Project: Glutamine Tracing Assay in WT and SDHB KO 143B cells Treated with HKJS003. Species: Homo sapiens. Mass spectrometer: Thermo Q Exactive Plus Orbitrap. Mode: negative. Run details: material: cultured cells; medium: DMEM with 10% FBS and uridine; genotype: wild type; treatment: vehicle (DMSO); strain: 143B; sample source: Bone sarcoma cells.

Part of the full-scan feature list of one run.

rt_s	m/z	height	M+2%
86	115.075	9.4e5	-
86	136.051	6.9e5	-
88	106.040	1.4e7	-
89	115.039	8.0e5	-
102	82.029	1.1e6	-
102	166.053	8.2e5	-
104	91.029	1.5e6	-
104	136.051	8.7e5	-
107	135.970	1.0e6	-
110	157.123	4.3e6	-
110	115.075	9.8e5	-
113	91.029	1.9e6	-
115	82.029	1.7e6	-
115	136.051	1.0e6	-
117	265.148	2.1e6	4
120	281.249	2.3e6	2
120	279.233	4.5e5	-
121	253.217	2.7e6	4
121	818.557	1.0e6	-
121	846.588	1.0e6	-
121	269.249	5.4e5	-
121	267.233	4.5e5	-
122	241.217	9.4e5	-
123	227.201	1.7e6	-
123	248.080	1.5e6	-
123	820.573	1.2e6	24
123	792.541	1.1e6	24
123	225.186	7.2e5	-
123	239.202	4.7e5	-
123	374.245	1.6e6	3
124	213.186	5.6e5	-
124	236.096	5.4e5	5
126	352.076	5.2e5	-
127	429.080	4.8e5	-
133	157.123	5.2e6	-
136	192.048	2.8e7	5
136	333.092	1.9e7	4
136	289.102	5.7e6	4
136	134.046	7.2e5	-
136	667.191	5.8e5	11
137	143.107	1.3e6	-
139	556.326	5.9e5	16
144	106.040	1.3e7	-
147	129.091	1.2e6	-
150	129.055	2.4e7	1
150	285.126	6.3e5	-
150	526.166	4.5e5	-
152	202.108	1.3e6	-
152	236.093	1.1e6	-
152	115.075	1.0e6	-
162	106.040	2.1e7	-
162	82.029	2.2e6	-
162	136.051	1.4e6	-
163	134.046	7.5e5	-
163	164.046	5.3e5	-
166	157.122	4.6e6	-
178	115.039	1.9e6	-
178	115.075	9.4e5	-
179	129.091	1.2e6	-
182	157.122	4.5e6	-
182	134.046	9.9e5	-
189	106.040	2.5e7	-
189	107.035	9.9e6	-
189	83.024	6.2e6	-
189	132.056	5.0e6	-
189	131.035	2.8e6	17
189	91.029	2.4e6	-
189	118.040	2.0e6	-
189	157.051	2.0e6	-
189	130.040	2.0e6	-
189	92.024	1.9e6	-
189	121.051	1.5e6	-
189	136.051	1.4e6	-
189	99.019	1.1e6	-
189	147.067	1.0e6	-
189	90.008	9.7e5	-
189	172.062	7.9e5	-
189	190.054	7.3e5	-
189	198.078	7.3e5	-
189	144.056	7.2e5	52
189	146.035	7.0e5	-
189	213.089	6.7e5	-
189	187.062	5.9e5	-
189	173.046	5.9e5	-
189	160.051	5.6e5	-
189	94.003	5.3e5	-
189	96.055	5.1e5	-
189	158.046	5.0e5	-
189	117.020	4.5e5	-
192	82.029	1.4e6	-
194	134.046	7.8e5	-
197	115.075	1.0e6	-
199	106.040	1.8e7	-
199	125.035	6.9e5	-
200	353.049	2.5e6	4
202	135.970	1.0e6	-
202	166.053	1.0e6	-
204	76.003	4.9e5	-
204	165.077	4.8e5	-
210	106.040	1.9e7	-
210	83.024	4.7e6	-
210	132.056	3.8e6	-
210	136.051	1.1e6	-
215	136.051	8.8e5	-
215	183.066	8.2e5	-
224	157.122	4.2e6	-
224	129.091	1.1e6	-
228	91.029	1.9e6	-
230	132.056	3.9e6	-
233	168.066	1.2e6	-
238	134.046	7.1e5	-
243	157.123	4.3e6	-
243	135.970	1.0e6	-
246	111.019	4.7e6	-
260	106.040	1.9e7	-
260	87.007	1.7e6	-
260	134.046	8.1e5	-
262	220.101	6.1e5	-
263	135.970	1.1e6	-
267	99.019	9.7e5	-
267	76.003	6.3e5	-
270	218.103	2.5e7	-
270	157.123	4.5e6	-
270	281.099	7.2e5	-
270	437.215	5.9e5	4
270	88.039	5.0e5	-
270	240.085	4.9e5	-
276	129.091	1.1e6	-
276	115.075	1.0e6	-
278	134.046	7.3e5	-
278	307.113	5.1e5	7
280	132.056	4.4e6	-
280	157.123	4.2e6	-
282	106.040	2.0e7	-
282	91.029	2.3e6	-
282	130.040	1.9e6	-
282	148.051	1.7e6	-
282	121.051	1.5e6	-
282	136.051	1.3e6	-
283	135.970	1.0e6	-
283	112.050	8.0e5	-
286	181.050	8.1e5	-
292	164.071	1.8e7	-
292	190.072	1.2e6	-
293	243.062	6.2e6	-
293	91.029	2.3e6	-
293	115.039	8.9e5	-
295	111.019	3.3e6	-
295	279.039	8.0e5	35
295	147.044	6.1e5	-
295	306.058	3.1e6	-
295	408.142	1.5e6	3
299	89.023	2.9e6	-
303	157.123	4.1e6	-
305	106.040	1.8e7	-
306	90.026	2.3e6	-
306	136.051	1.5e6	-
308	121.051	1.7e6	-
308	134.046	7.2e5	-
309	83.024	5.0e6	-
309	157.122	4.7e6	-
312	89.023	1.3e8	-
312	87.008	8.0e5	-
315	89.023	1.4e8	1
315	187.041	6.9e6	2
315	186.045	1.7e6	33
319	89.021	7.1e5	-
321	143.107	1.3e6	-
323	106.040	2.7e7	-
323	83.024	5.9e6	-
323	132.056	5.4e6	-
323	82.029	2.6e6	-
323	91.029	2.6e6	-
323	136.051	1.7e6	-
323	82.040	1.3e6	-
323	81.044	1.0e6	-
323	134.071	5.7e5	-
323	117.020	5.4e5	-
323	76.003	5.4e5	-
323	100.039	4.5e5	-
325	130.086	2.2e7	1
325	131.083	3.6e6	-
325	146.965	1.1e6	-
326	89.023	4.3e7	-
326	157.122	4.2e6	-
326	115.075	1.1e6	-
326	121.029	4.8e5	-
328	143.107	1.2e6	-
335	136.050	1.1e6	-
338	224.094	5.2e6	-
339	128.034	8.6e6	-
339	122.035	1.6e6	-
341	134.048	1.4e7	-
341	133.051	2.6e6	-
341	133.045	6.7e5	-
341	108.038	5.2e5	-
341	89.013	4.6e5	-
342	106.040	2.2e7	-
342	148.043	1.3e6	-
342	108.055	5.8e5	-
344	107.035	1.5e7	-
344	132.056	7.0e6	-
344	145.051	6.5e6	4
344	109.040	5.9e6	-
344	83.024	5.3e6	-
344	91.029	3.1e6	-
344	134.035	2.7e6	-
344	130.040	2.7e6	10
344	148.051	2.6e6	-
344	171.067	2.5e6	-
344	92.024	2.3e6	-
344	121.051	2.2e6	-
344	82.029	2.2e6	-
344	105.045	2.2e6	-
344	124.051	1.7e6	-
344	90.008	1.7e6	-
344	175.062	1.5e6	-
344	123.055	1.5e6	-
344	147.067	1.5e6	-
344	93.008	1.3e6	-
344	144.056	1.3e6	-
344	162.066	1.2e6	-
344	108.019	1.2e6	-
344	121.040	1.1e6	-
344	173.082	9.7e5	-
344	177.077	9.6e5	-
344	146.071	9.0e5	-
344	202.073	8.7e5	-
344	161.046	8.6e5	-
344	94.003	7.9e5	-
344	158.046	7.6e5	-
344	116.024	7.3e5	-
344	183.067	6.5e5	-
344	200.094	5.9e5	-
344	135.055	5.7e5	-
344	161.082	5.5e5	-
344	120.019	5.4e5	-
344	212.094	5.2e5	-
344	201.078	5.1e5	-
344	188.057	5.1e5	-
344	164.082	4.8e5	-
344	156.056	4.7e5	-
344	196.062	4.6e5	-
344	166.061	4.6e5	-
344	191.093	4.4e5	-
345	131.035	4.4e6	19
345	157.051	3.0e6	-
345	118.040	2.9e6	-
345	120.056	2.7e6	-
345	122.035	2.5e6	-
345	163.062	2.1e6	-
345	159.067	2.0e6	-
345	186.078	1.9e6	-
345	150.066	1.8e6	-
345	172.062	1.3e6	-
345	189.078	1.3e6	-
345	99.019	1.2e6	-
345	198.078	1.2e6	-
345	149.046	1.1e6	-
345	187.062	1.0e6	-
345	146.035	9.6e5	-
345	173.046	9.3e5	-
345	213.089	9.2e5	-
345	160.051	8.9e5	-
345	119.024	8.0e5	-
345	216.089	7.8e5	-
345	184.062	7.8e5	-
345	210.078	7.7e5	-
345	117.020	7.4e5	-
345	214.073	7.2e5	-
345	150.030	6.7e5	-
345	225.089	6.6e5	-
345	138.030	6.3e5	-
345	135.030	6.3e5	-
345	164.046	6.2e5	-
345	185.083	6.1e5	-
345	123.019	5.6e5	-
345	115.014	5.2e5	-
345	139.050	5.1e5	-
345	119.060	5.1e5	-
345	203.093	5.1e5	-
345	191.057	5.0e5	-
345	147.030	5.0e5	-
345	228.089	5.0e5	-
345	174.078	4.8e5	-
345	162.078	4.5e5	-
349	89.023	1.0e7	-
349	148.043	4.9e6	-
351	106.040	1.8e7	-
351	132.056	4.2e6	-
351	136.051	1.2e6	-
352	203.082	3.1e6	-
352	194.083	8.6e5	-
356	115.075	9.4e5	-
359	106.040	2.1e7	-
359	132.056	4.4e6	-
359	91.029	2.3e6	-
359	136.051	1.7e6	-
359	117.020	4.5e5	-
361	146.045	3.0e6	-
361	137.035	8.6e5	-
361	74.023	4.8e5	-
364	157.122	4.3e6	-
366	89.023	6.5e6	-
368	106.040	1.8e7	-
371	89.023	6.5e6	-
375	91.029	1.4e6	-
375	136.051	7.8e5	-
377	115.075	1.0e6	-
378	106.040	1.4e7	-
378	243.062	4.9e5	-
380	76.969	6.7e5	-
381	91.029	1.7e6	-
382	166.053	1.1e6	-
385	151.025	1.7e6	-
387	129.091	1.2e6	-
392	116.071	1.2e7	-
392	117.068	9.8e5	-
395	172.957	9.3e5	-
398	83.024	4.4e6	-
398	135.970	8.0e5	-
398	117.020	4.6e5	-
404	115.075	1.0e6	-
405	106.040	2.2e7	-
405	132.056	4.9e6	-
405	91.029	2.4e6	3
405	82.029	1.9e6	-
405	81.044	9.8e5	-
407	136.051	1.7e6	-
407	123.055	1.2e6	-
407	110.035	9.5e5	-
407	93.008	9.1e5	-
407	95.024	8.5e5	-
407	94.003	5.0e5	-
407	117.020	4.9e5	-
407	152.046	4.7e5	-
407	115.052	4.6e5	-
408	114.055	3.4e6	2
408	119.072	1.2e6	-
408	120.069	1.2e6	-
411	180.066	1.8e7	-
411	383.123	2.7e6	-
411	354.032	8.7e5	7
411	121.028	6.1e5	-
413	265.044	6.4e5	-
415	106.040	1.7e7	-
415	132.056	3.9e6	-
415	91.029	1.9e6	-
415	202.048	1.1e6	-
420	143.107	1.3e6	-
423	106.040	1.6e7	-
427	115.039	1.1e6	-
427	225.089	4.9e5	-
428	106.040	1.8e7	-
428	83.024	3.9e6	-
428	91.029	2.0e6	-
428	136.051	1.4e6	-
428	123.055	9.6e5	-
428	108.019	8.2e5	-
428	94.003	4.6e5	-
428	214.073	4.5e5	-
430	82.029	1.6e6	-
431	135.029	3.1e6	-
433	132.056	4.7e6	-
433	90.009	1.3e6	-
433	187.062	7.9e5	-
433	133.040	5.8e5	-
433	201.078	5.2e5	-
433	117.020	5.1e5	-
439	367.106	7.6e5	-
440	179.055	1.1e6	-
441	215.033	1.5e7	34
441	167.020	4.9e6	-
443	197.807	3.2e6	-
443	195.810	2.4e6	-
443	162.838	2.4e6	-
443	160.841	2.3e6	-
443	199.805	1.4e6	-
443	98.966	1.2e6	-
443	80.916	5.4e5	-
443	78.918	4.9e5	-
443	319.007	6.9e5	40
443	361.008	5.6e5	5
444	283.030	1.6e6	3
444	130.888	1.3e6	-
444	167.833	7.6e5	-
446	208.934	3.1e6	-
446	165.837	2.1e6	-
446	162.842	2.0e6	-
446	164.839	2.0e6	-
446	210.931	1.4e6	-
446	166.834	8.1e5	-
447	245.043	2.5e6	-
447	91.029	1.6e6	-
447	93.008	1.3e6	-
447	94.003	6.6e5	-
447	117.019	4.6e5	-
447	160.062	4.6e5	-
449	157.036	1.9e6	-
449	330.919	7.9e5	46
